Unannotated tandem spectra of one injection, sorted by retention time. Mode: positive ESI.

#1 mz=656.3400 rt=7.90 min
mz_values = [147.117,184.074,370.187,371.185,411.266,413.028,525.154,600.276,639.313,656.339];
intensity_values = [16.7,8.6,16.7,15.5,7.0,9.9,19.8,44.9,27.8,100.0];

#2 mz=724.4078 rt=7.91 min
mz_values = [412.362,637.503,638.330,656.431,660.255,675.584,690.601,706.657,707.497,708.722];
intensity_values = [10.6,19.7,100.0,10.8,16.3,10.5,17.2,25.7,21.4,11.2];

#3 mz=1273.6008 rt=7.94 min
mz_values = [265.085,393.087,405.817,519.392,525.177,581.242,637.305,902.686];
intensity_values = [4.2,7.0,4.1,4.0,37.1,100.0,21.8,4.1];

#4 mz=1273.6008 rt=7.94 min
mz_values = [525.100,581.207,637.271];
intensity_values = [13.2,40.5,100.0];

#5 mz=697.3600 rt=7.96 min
mz_values = [184.073,281.757,412.681,464.994,469.091,525.166,581.239,659.286,660.272,669.430];
intensity_values = [12.9,7.4,7.3,8.6,18.6,12.2,12.5,100.0,18.7,7.2];

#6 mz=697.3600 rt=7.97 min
mz_values = [637.272,638.361,659.361,660.354,688.228];
intensity_values = [100.0,11.8,35.1,6.2,12.2];

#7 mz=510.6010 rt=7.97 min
mz_values = [133.084,134.090,162.110,163.117,164.123,184.073,191.089,192.096,193.102,210.128];
intensity_values = [5.6,4.6,9.3,49.5,31.2,8.9,39.9,100.0,35.8,72.5];

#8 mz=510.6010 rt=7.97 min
mz_values = [163.130,184.075,191.061,192.067,193.077,209.100,210.095,211.112,490.570,492.561];
intensity_values = [14.3,7.2,17.1,36.7,13.9,5.9,100.0,7.3,4.3,66.1];

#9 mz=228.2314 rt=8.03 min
mz_values = [57.043,102.130,109.039,116.101,128.145,170.114,192.145,193.112,210.189,211.180];
intensity_values = [24.2,58.1,6.6,24.9,18.0,11.8,8.1,37.5,34.6,100.0];

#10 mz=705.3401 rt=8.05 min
mz_values = [184.026,645.252,646.432,661.276,662.447,675.255,677.358,687.235,688.390,696.629];
intensity_values = [28.8,47.8,27.3,46.1,100.0,20.7,20.7,62.4,41.8,34.3];

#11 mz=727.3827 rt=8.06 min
mz_values = [313.120,369.182,370.187,557.206,613.268,614.272,669.331,670.335,727.385];
intensity_values = [6.6,39.0,5.5,17.7,79.1,20.0,100.0,27.9,5.4];

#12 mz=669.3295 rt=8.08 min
mz_values = [181.026,283.110,313.120,369.183,370.186,557.208,558.210,613.270,614.274,669.333];
intensity_values = [22.1,13.3,33.3,100.0,17.8,50.6,13.1,82.0,25.1,36.7];

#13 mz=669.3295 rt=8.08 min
mz_values = [369.801,557.469,558.447,613.126,613.747];
intensity_values = [23.9,25.0,4.7,71.6,100.0];

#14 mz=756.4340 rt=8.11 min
mz_values = [133.086,177.113,334.801,369.182,525.150,557.203,613.267,669.330];
intensity_values = [8.8,6.0,5.0,30.3,9.2,19.4,81.1,100.0];

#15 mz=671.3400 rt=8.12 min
mz_values = [181.026,313.120,369.182,370.185,371.188,558.209,559.211,614.271,615.275,671.338];
intensity_values = [19.2,19.2,45.1,70.4,41.7,35.0,44.3,53.9,100.0,53.7];

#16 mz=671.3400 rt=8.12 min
mz_values = [369.286,370.287,558.306,613.731,614.364,615.054];
intensity_values = [6.3,8.0,8.6,33.0,100.0,30.5];

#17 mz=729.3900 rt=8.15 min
mz_values = [669.377,670.298,671.286];
intensity_values = [20.8,100.0,25.4];

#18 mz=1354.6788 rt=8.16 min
mz_values = [613.378,669.364,686.424,691.077,775.332,959.197,1286.146,1296.310,1318.889];
intensity_values = [6.2,100.0,25.3,16.5,4.6,6.3,4.2,8.8,8.4];

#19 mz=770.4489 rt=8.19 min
mz_values = [669.366,670.413];
intensity_values = [100.0,4.6];

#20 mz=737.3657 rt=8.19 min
mz_values = [181.026,283.109,313.119,369.182,557.206,613.268,669.331];
intensity_values = [4.1,4.3,11.2,54.5,30.6,100.0,96.8];

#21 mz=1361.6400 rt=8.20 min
mz_values = [691.317,692.282,693.262];
intensity_values = [66.8,100.0,58.9];

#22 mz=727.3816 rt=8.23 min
mz_values = [313.117,313.177,369.182,557.206,613.269,669.330,727.391];
intensity_values = [6.1,4.5,32.2,14.1,54.9,100.0,6.2];

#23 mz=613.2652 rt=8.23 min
mz_values = [181.026,283.110,313.120,314.124,369.183,370.186,501.144,557.207,558.210,613.270];
intensity_values = [28.8,20.4,84.5,12.4,100.0,19.1,11.3,85.7,24.2,59.0];

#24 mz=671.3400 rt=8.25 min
mz_values = [313.119,314.123,369.182,370.185,371.188,558.209,559.211,614.271,615.275,671.338];
intensity_values = [23.6,25.3,57.6,89.0,44.9,45.7,46.3,73.3,100.0,57.1];

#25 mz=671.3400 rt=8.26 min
mz_values = [369.192,370.185,558.195,559.186,613.575,614.383,615.205];
intensity_values = [4.4,6.5,6.4,4.3,17.7,100.0,62.8];

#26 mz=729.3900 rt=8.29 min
mz_values = [669.333,670.301,671.288];
intensity_values = [15.0,100.0,35.9];

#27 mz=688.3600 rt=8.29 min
mz_values = [130.887,184.073,211.032,315.741,438.892,550.181,557.187,606.777,656.118,681.098];
intensity_values = [34.7,100.0,37.3,42.1,31.4,33.6,49.8,33.5,41.2,34.0];

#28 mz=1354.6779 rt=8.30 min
mz_values = [669.390,691.433,775.533,776.517,829.321,1077.589,1135.531,1136.479,1257.043,1294.709];
intensity_values = [45.3,100.0,83.8,55.0,53.6,42.8,46.4,51.1,57.8,41.4];

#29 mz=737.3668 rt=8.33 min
mz_values = [181.026,283.109,313.119,369.182,557.205,613.268,669.330];
intensity_values = [4.3,4.6,11.1,54.1,30.7,100.0,94.7];

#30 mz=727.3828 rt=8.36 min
mz_values = [133.015,369.182,371.127,427.185,482.748,517.036,557.210,613.268,652.523,669.331];
intensity_values = [6.2,30.3,9.7,17.1,5.9,8.0,17.7,80.6,6.5,100.0];

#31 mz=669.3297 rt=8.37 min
mz_values = [181.026,245.094,283.109,313.120,369.182,557.206,613.268,669.331];
intensity_values = [17.1,7.7,11.3,30.5,100.0,52.6,95.3,44.0];

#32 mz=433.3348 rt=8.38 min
mz_values = [162.110,163.117,164.101,191.112,204.099,205.105,206.111,223.138,372.309,373.315];
intensity_values = [19.6,65.6,4.3,9.1,5.9,100.0,96.4,64.4,6.6,22.5];

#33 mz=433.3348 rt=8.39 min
mz_values = [205.112,206.105,223.110,372.302,373.296,400.328,401.299,414.325,415.313];
intensity_values = [14.8,12.4,100.0,5.4,16.7,22.6,61.8,9.2,14.5];

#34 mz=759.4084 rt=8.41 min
mz_values = [189.031,241.062,245.093,371.197,401.208,402.211,701.357];
intensity_values = [4.7,10.4,19.1,4.3,100.0,12.7,12.4];

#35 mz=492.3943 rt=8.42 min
mz_values = [433.268,434.251,435.381,447.462,460.375,463.709,473.361,474.447,475.384,483.733];
intensity_values = [37.1,28.1,48.6,100.0,33.2,23.8,41.0,86.6,90.4,43.5];

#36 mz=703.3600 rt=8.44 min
mz_values = [189.031,190.034,241.062,242.066,245.093,246.097,247.099,401.208,402.211,403.214];
intensity_values = [22.2,6.5,26.4,14.8,45.8,25.6,5.6,68.6,100.0,37.3];

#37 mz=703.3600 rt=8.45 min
mz_values = [245.084,401.400,402.213,403.120,646.270];
intensity_values = [4.5,94.8,100.0,18.1,8.5];

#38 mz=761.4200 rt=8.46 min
mz_values = [241.062,245.094,246.096,401.208,402.211,403.214,693.312,694.319,702.358,703.365];
intensity_values = [11.5,19.8,10.6,76.8,100.0,22.3,7.6,6.9,13.5,8.3];

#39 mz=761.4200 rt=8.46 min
mz_values = [701.709,702.418,703.349];
intensity_values = [14.7,100.0,26.1];

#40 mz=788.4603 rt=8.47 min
mz_values = [189.030,241.062,245.094,371.200,401.208,701.357];
intensity_values = [6.0,15.7,23.6,4.1,100.0,6.4];

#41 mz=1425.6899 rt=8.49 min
mz_values = [723.304,724.311,725.295];
intensity_values = [57.1,100.0,59.9];

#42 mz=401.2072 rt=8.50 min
mz_values = [189.017,241.055,245.083,301.090,345.132];
intensity_values = [31.2,5.7,100.0,4.7,5.4];

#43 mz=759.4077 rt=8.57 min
mz_values = [241.062,245.094,401.208,459.216,701.357];
intensity_values = [8.1,17.6,100.0,4.5,12.3];

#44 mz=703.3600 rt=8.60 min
mz_values = [189.031,190.034,241.062,242.066,245.093,246.097,247.098,401.208,402.212,403.214];
intensity_values = [20.9,6.9,26.5,15.8,46.6,26.4,6.5,65.8,100.0,44.1];

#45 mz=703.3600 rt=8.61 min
mz_values = [401.300,402.179,403.099,646.265];
intensity_values = [75.8,100.0,32.0,6.9];

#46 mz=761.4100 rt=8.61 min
mz_values = [189.031,241.062,242.067,245.093,246.098,371.198,401.208,402.211,403.212,694.327];
intensity_values = [7.5,19.8,11.4,35.1,18.0,8.0,84.7,100.0,20.5,8.2];

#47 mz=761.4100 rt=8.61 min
mz_values = [701.628,702.441,703.377];
intensity_values = [14.1,100.0,43.2];

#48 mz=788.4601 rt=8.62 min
mz_values = [208.834,241.063,245.093,295.356,377.455,401.208,617.969,701.347,737.837];
intensity_values = [4.5,11.3,16.9,4.4,4.1,100.0,4.7,8.9,4.1];

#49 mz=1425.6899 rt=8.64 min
mz_values = [723.362,724.360,725.355];
intensity_values = [59.7,100.0,59.6];

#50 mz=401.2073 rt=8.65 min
mz_values = [189.054,241.080,245.092,301.174,345.180];
intensity_values = [30.9,5.0,100.0,5.5,4.7];

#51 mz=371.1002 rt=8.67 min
mz_values = [149.045,241.062,266.999,281.051,285.009,299.061,339.038,355.070];
intensity_values = [6.9,9.9,96.3,12.8,96.1,4.7,4.3,100.0];

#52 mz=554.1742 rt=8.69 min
mz_values = [371.054,371.686,494.016,495.157,519.140,535.555,536.451,537.187];
intensity_values = [100.0,4.4,5.8,5.4,12.2,12.0,17.2,31.1];

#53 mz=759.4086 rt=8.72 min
mz_values = [189.030,241.062,245.093,401.208,701.357];
intensity_values = [4.9,8.0,19.3,100.0,13.7];

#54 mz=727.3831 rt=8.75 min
mz_values = [239.032,369.184,371.124,427.188,428.187,557.199,613.270,615.212,669.327,671.284];
intensity_values = [40.5,18.0,28.5,100.0,14.1,20.2,41.3,12.7,18.9,10.4];

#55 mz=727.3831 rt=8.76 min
mz_values = [427.122,669.275,671.214,727.388];
intensity_values = [32.9,77.6,100.0,10.6];

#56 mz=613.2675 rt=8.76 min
mz_values = [181.026,189.031,227.047,245.094,283.109,313.120,369.183,501.144,557.207,613.269];
intensity_values = [7.0,4.9,5.3,8.8,13.1,100.0,27.9,8.6,82.6,36.2];

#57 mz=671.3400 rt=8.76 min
mz_values = [313.120,314.124,369.183,370.186,371.188,558.210,559.212,614.272,615.275,671.339];
intensity_values = [26.7,26.0,68.0,99.2,39.9,56.8,40.5,100.0,89.6,50.0];

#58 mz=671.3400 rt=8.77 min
mz_values = [370.750,557.515,558.411,559.353,613.450,614.084,614.772];
intensity_values = [13.6,6.0,13.1,4.7,8.9,79.8,100.0];

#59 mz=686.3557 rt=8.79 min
mz_values = [386.224,468.386,613.867,627.274,630.166,668.465,669.336,671.492];
intensity_values = [5.8,4.4,9.6,5.8,10.1,6.7,100.0,4.9];

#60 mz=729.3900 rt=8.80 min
mz_values = [429.413,613.340,614.344,669.358,670.451,671.469,672.375,673.439];
intensity_values = [6.2,7.8,13.5,59.2,100.0,8.3,6.5,6.8];

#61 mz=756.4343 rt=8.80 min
mz_values = [613.277,669.370,670.447,707.530,713.625,738.353,747.655,756.435];
intensity_values = [15.8,100.0,12.6,4.7,10.5,4.7,5.9,10.6];

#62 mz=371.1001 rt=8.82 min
mz_values = [149.045,181.026,182.029,183.030,266.999,281.051,285.009,299.061,355.069];
intensity_values = [5.7,53.9,21.7,4.1,100.0,11.6,89.8,5.2,94.0];

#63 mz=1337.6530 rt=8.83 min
mz_values = [557.219,613.276,669.359];
intensity_values = [11.5,40.7,100.0];

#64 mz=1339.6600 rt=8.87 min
mz_values = [369.226,557.273,558.206,559.277,613.268,614.344,615.283,669.359,670.350,671.345];
intensity_values = [4.6,13.3,11.1,5.1,29.8,38.5,22.4,68.4,100.0,60.3];

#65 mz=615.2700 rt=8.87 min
mz_values = [181.026,313.119,314.123,315.125,369.182,370.185,371.188,558.209,559.211,615.275];
intensity_values = [16.9,67.8,85.9,68.0,15.5,25.6,30.6,23.5,100.0,41.1];

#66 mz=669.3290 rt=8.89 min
mz_values = [181.026,245.093,283.109,313.119,369.182,501.143,557.206,613.268,669.331];
intensity_values = [18.8,7.9,11.7,32.3,100.0,4.2,56.1,88.6,39.3];

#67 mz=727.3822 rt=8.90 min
mz_values = [413.359,427.402,449.212,668.406,669.430];
intensity_values = [16.2,10.5,16.4,10.3,100.0];

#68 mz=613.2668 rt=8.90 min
mz_values = [181.026,189.031,227.046,245.093,283.109,313.119,369.182,501.143,557.205,613.268];
intensity_values = [7.1,4.4,5.5,8.1,12.5,100.0,27.7,8.5,80.7,35.8];

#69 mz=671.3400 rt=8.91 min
mz_values = [181.026,313.119,369.182,370.185,371.188,558.209,559.211,614.271,615.275,671.337];
intensity_values = [23.6,22.9,57.0,84.4,46.1,43.4,49.4,69.7,100.0,54.8];

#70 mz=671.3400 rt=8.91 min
mz_values = [369.185,370.188,558.240,559.236,613.363,614.332,615.243];
intensity_values = [4.4,7.3,7.2,6.1,11.5,100.0,99.7];

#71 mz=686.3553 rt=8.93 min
mz_values = [669.311];
intensity_values = [100.0];

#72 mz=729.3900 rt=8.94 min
mz_values = [613.219,614.352,669.493,670.414,671.435,693.379,711.624,712.617];
intensity_values = [9.7,12.1,54.2,100.0,18.7,4.2,6.2,4.3];

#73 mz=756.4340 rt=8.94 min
mz_values = [613.343,614.277,653.165,669.368,670.321,696.643,707.653,713.544,738.445,747.975];
intensity_values = [20.4,4.9,7.5,100.0,20.8,6.0,7.5,13.5,5.0,7.4];

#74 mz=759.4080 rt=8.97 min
mz_values = [127.015,227.068,241.063,245.093,301.154,363.173,401.208,575.350,691.313,701.363];
intensity_values = [6.6,28.7,11.8,26.2,5.0,9.1,100.0,20.4,10.2,15.9];

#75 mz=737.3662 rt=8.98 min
mz_values = [181.026,195.041,283.109,313.120,369.182,546.256,557.206,613.268,669.330];
intensity_values = [4.2,13.7,4.4,14.2,47.6,13.2,48.1,100.0,61.3];

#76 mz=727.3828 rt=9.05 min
mz_values = [637.476,667.415,668.381,669.368,671.422,709.871,710.512,727.392];
intensity_values = [4.3,17.3,6.2,100.0,6.7,4.2,8.0,14.3];

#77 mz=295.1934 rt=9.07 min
mz_values = [165.215,171.201,201.210,213.270,225.248,249.187,253.130,259.200,277.234,278.303];
intensity_values = [11.8,5.5,9.5,18.5,9.2,8.1,6.8,7.3,100.0,57.5];

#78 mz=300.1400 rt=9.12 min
mz_values = [168.187,240.121,253.923,282.265,283.315];
intensity_values = [6.7,5.4,4.1,37.5,100.0];

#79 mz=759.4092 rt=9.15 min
mz_values = [241.062,245.093,401.208,701.358];
intensity_values = [10.5,19.5,100.0,13.8];

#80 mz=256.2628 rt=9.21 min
mz_values = [102.058,135.098,144.052,158.177,181.170,195.942,208.978,214.036,239.044,256.261];
intensity_values = [11.0,2.7,1.9,1.2,1.0,2.1,1.5,1.1,4.6,100.0];

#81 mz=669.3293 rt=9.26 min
mz_values = [165.031,195.042,229.099,245.094,363.172,369.215,385.214,557.207,613.269,669.329];
intensity_values = [6.8,100.0,10.3,10.0,15.6,27.7,18.9,48.8,43.4,10.7];

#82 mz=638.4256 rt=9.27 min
mz_values = [165.031,184.073,297.124,298.128,353.187,354.191,525.221,526.223,581.281,582.285];
intensity_values = [14.2,5.3,7.9,5.4,52.7,66.6,6.5,22.4,13.7,100.0];

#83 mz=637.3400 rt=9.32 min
mz_values = [165.031,241.062,297.125,353.187,525.159,525.224,581.206,581.285,637.341];
intensity_values = [3.7,2.7,4.0,46.7,2.9,8.5,8.0,53.4,100.0];

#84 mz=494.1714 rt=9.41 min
mz_values = [283.353,436.426,439.088,445.088,449.107,476.046,477.143];
intensity_values = [4.0,5.0,24.0,100.0,4.2,21.4,38.5];

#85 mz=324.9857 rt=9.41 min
mz_values = [114.024,115.005,137.176,264.967,289.212,293.330,297.363,307.297];
intensity_values = [100.0,5.8,4.1,6.0,5.8,4.3,5.6,11.5];

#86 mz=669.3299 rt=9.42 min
mz_values = [165.031,195.042,245.094,313.120,363.172,369.184,385.214,557.206,613.268,669.330];
intensity_values = [6.6,100.0,5.1,8.2,14.8,27.0,6.9,55.9,60.1,19.9];

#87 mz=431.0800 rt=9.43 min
mz_values = [147.066,149.045,151.041,326.984,341.017,342.018,343.015,359.028,360.029,361.026];
intensity_values = [13.4,23.3,7.4,5.7,21.2,28.1,100.0,9.4,11.6,42.4];

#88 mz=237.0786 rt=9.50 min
mz_values = [104.118,132.048,171.152,172.189,179.134,181.236,195.051,201.250,213.916,219.243];
intensity_values = [100.0,10.7,8.0,11.9,9.7,9.8,7.2,8.5,7.8,93.1];

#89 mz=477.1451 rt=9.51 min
mz_values = [161.078,161.101,179.112,202.102,221.122,234.128,239.133,266.154,283.263,357.148];
intensity_values = [63.0,20.4,16.3,39.2,21.6,60.4,32.3,100.0,39.6,16.2];

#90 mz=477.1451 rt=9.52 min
mz_values = [161.146,221.171,266.133,267.222,283.231,417.275,444.300,445.414,459.342,460.459];
intensity_values = [8.4,12.6,7.3,4.9,37.8,5.5,6.0,9.0,31.6,100.0];

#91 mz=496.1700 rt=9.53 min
mz_values = [283.268,353.347,436.222,437.287,438.365,439.067,440.169,478.294,479.373,487.652];
intensity_values = [12.5,8.6,8.2,5.9,6.6,11.1,14.4,14.7,100.0,6.3];

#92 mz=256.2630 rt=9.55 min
mz_values = [69.030,88.082,100.085,111.145,116.019,139.094,203.259,221.251,238.266,256.266];
intensity_values = [2.3,9.7,2.3,2.2,2.6,1.5,3.9,12.0,1.5,100.0];

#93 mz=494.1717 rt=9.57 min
mz_values = [283.224,439.060,476.387,477.336];
intensity_values = [10.2,12.0,10.0,100.0];

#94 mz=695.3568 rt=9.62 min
mz_values = [184.060,185.112,457.258,621.424,635.468,636.172,637.298,651.448,676.321,677.364];
intensity_values = [100.0,13.0,10.8,9.4,8.3,5.3,21.4,5.8,7.0,15.4];

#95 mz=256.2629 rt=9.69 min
mz_values = [88.118,111.150,116.136,169.168,198.243,200.214,203.180,221.244,238.255,239.203];
intensity_values = [29.5,9.2,19.1,6.0,4.0,4.9,39.7,71.9,16.7,100.0];

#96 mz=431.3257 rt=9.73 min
mz_values = [100.081,173.072,175.110,193.074,244.153,311.299,312.329,320.842,343.019,371.178];
intensity_values = [11.5,6.4,10.7,100.0,17.0,20.1,8.9,4.8,16.0,7.2];

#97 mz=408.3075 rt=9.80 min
mz_values = [178.120,206.151,221.175,248.162,249.165,250.178,266.172,267.176,268.178,390.297];
intensity_values = [15.8,11.7,15.9,42.0,38.8,100.0,88.6,88.4,16.6,11.6];

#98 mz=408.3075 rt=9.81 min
mz_values = [220.133,221.130,222.121,248.124,249.137,250.128,266.094,267.139,362.248,406.255];
intensity_values = [17.9,93.1,17.9,10.0,26.8,100.0,69.9,6.7,64.9,19.8];

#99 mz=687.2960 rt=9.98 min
mz_values = [198.992,331.086,387.149,519.110,575.172,576.175,631.235,632.240,687.297];
intensity_values = [29.0,33.4,81.1,19.2,90.5,5.3,100.0,7.1,18.5];

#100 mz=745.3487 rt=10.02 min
mz_values = [183.978,687.210,688.251,689.306,710.136,728.514,729.603];
intensity_values = [5.4,100.0,78.3,5.6,5.9,14.1,8.7];

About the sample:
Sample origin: Homo sapiens
Instrument: LTQ Velos ETD
Material: cerebrospinal fluid
Clinical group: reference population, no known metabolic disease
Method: LC-MS/MS lipidomics, positive mode
Data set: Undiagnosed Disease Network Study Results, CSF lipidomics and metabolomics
